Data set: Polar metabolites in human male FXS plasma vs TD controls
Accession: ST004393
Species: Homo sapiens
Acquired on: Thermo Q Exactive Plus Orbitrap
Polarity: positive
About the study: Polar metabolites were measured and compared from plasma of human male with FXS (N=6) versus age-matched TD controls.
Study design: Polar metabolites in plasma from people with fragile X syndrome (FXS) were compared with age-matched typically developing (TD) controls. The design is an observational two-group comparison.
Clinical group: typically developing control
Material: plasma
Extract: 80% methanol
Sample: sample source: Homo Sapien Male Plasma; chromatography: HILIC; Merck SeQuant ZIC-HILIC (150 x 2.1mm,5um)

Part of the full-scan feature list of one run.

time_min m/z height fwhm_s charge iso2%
5.48 101.108 1.5e5 47 - -
5.48 128.953 9.4e4 10 - -
5.48 189.113 9.3e4 13 - -
5.48 158.165 6.1e4 10 - -
5.48 161.095 5.8e4 16 - -
5.51 134.081 2.6e5 16 - -
5.51 112.076 1.1e5 47 - -
5.51 184.108 1.1e5 19 - -
5.51 116.090 8.7e4 43 - -
5.51 131.092 8.6e4 6 - -
5.53 261.087 4.3e5 13 - -
5.53 145.049 3.5e5 16 - -
5.53 198.087 3.0e5 17 - -
5.53 77.080 2.6e5 16 - -
5.53 107.061 1.7e5 54 - -
5.53 125.038 1.2e5 11 - -
5.53 343.200 1.0e5 11 - -
5.53 316.189 8.6e4 30 - -
5.56 82.066 4.3e5 13 - -
5.56 205.120 2.6e5 14 - -
5.56 283.163 1.7e5 11 - -
5.56 299.136 1.4e5 10 - -
5.58 204.115 4.1e5 13 - -
5.58 204.136 2.3e5 13 - -
5.58 174.014 2.0e5 7 - -
5.58 176.066 1.9e5 29 - -
5.60 112.051 3.7e5 13 - -
5.63 118.096 4.7e5 9 - -
5.63 416.373 1.1e5 53 - -
5.67 223.165 3.8e5 14 - -
5.67 176.139 3.2e5 17 - -
5.67 321.202 3.1e5 10 - -
5.67 261.180 2.8e5 6 - -
5.67 288.191 2.4e5 23 - -
5.67 228.232 1.8e5 7 - -
5.67 190.155 1.7e5 17 - -
5.67 372.318 1.7e5 24 - -
5.70 175.071 4.0e5 16 - -
5.70 118.713 1.7e5 13 - -
5.70 117.465 1.7e5 14 - -
5.72 295.201 4.1e5 17 - -
5.72 247.092 2.8e5 17 - -
5.72 102.055 2.7e5 21 - -
5.74 208.133 1.5e5 16 - -
5.74 111.056 1.4e5 7 - -
5.77 237.196 1.6e5 53 - -
5.79 227.079 4.6e5 13 - -
5.79 221.186 3.5e5 18 - -
5.79 126.066 1.8e5 20 - -
5.79 279.159 1.8e5 9 - -
5.82 159.113 4.7e5 70 - -
5.82 138.049 4.6e5 13 - -
5.82 166.097 4.4e5 23 - -
5.82 170.060 2.6e5 11 - -
5.82 251.117 1.3e5 20 - -
5.82 269.128 9.9e4 21 - -
5.84 132.081 4.2e5 14 - -
5.84 98.097 2.1e5 83 - -
5.86 118.066 4.7e5 19 - -
5.86 188.080 1.3e5 10 - -
5.89 248.149 4.5e5 19 - -
5.89 175.086 8.0e4 31 - -
5.91 183.092 1.5e5 17 - -
5.91 174.124 9.7e4 26 - -
5.91 144.138 8.9e4 57 - -
5.91 364.201 7.1e4 10 - -
5.93 179.154 1.8e5 21 - -
5.93 100.051 1.7e5 16 - -
5.93 129.066 1.5e5 57 - -
5.93 161.092 1.1e5 16 - -
5.93 318.190 1.1e5 14 - -
5.93 163.112 9.4e4 44 - -
5.93 221.092 8.1e4 16 - -
5.93 122.096 7.1e4 19 - -
5.93 207.017 6.6e4 19 - -
5.96 119.084 4.8e5 4 - -
5.96 169.076 3.0e5 30 - -
5.96 126.074 1.7e5 84 - -
5.96 758.568 1.2e5 50 - -
5.96 134.117 1.0e5 49 - -
5.96 173.071 5.9e4 17 - -
5.96 173.201 5.3e4 19 - -
5.98 246.108 1.8e5 16 - -
5.98 94.065 1.2e5 37 - -
5.98 136.043 1.1e5 14 - -
5.98 267.112 1.0e5 23 - -
5.98 87.056 8.4e4 39 - -
5.98 265.097 6.7e4 14 - -
6.01 280.139 2.5e5 14 - -
6.01 142.086 2.3e5 20 - -
6.01 155.118 1.6e5 74 - -
6.01 174.112 1.4e5 24 - -
6.01 119.085 8.9e4 31 - -
6.01 96.064 8.0e4 74 - -
6.01 154.050 6.1e4 26 - -
6.03 146.980 3.5e5 120 - -
6.03 169.097 2.5e5 331 - -
6.03 176.011 1.9e5 11 - -
6.03 93.045 1.6e5 13 - -
6.03 190.097 1.2e5 74 - -
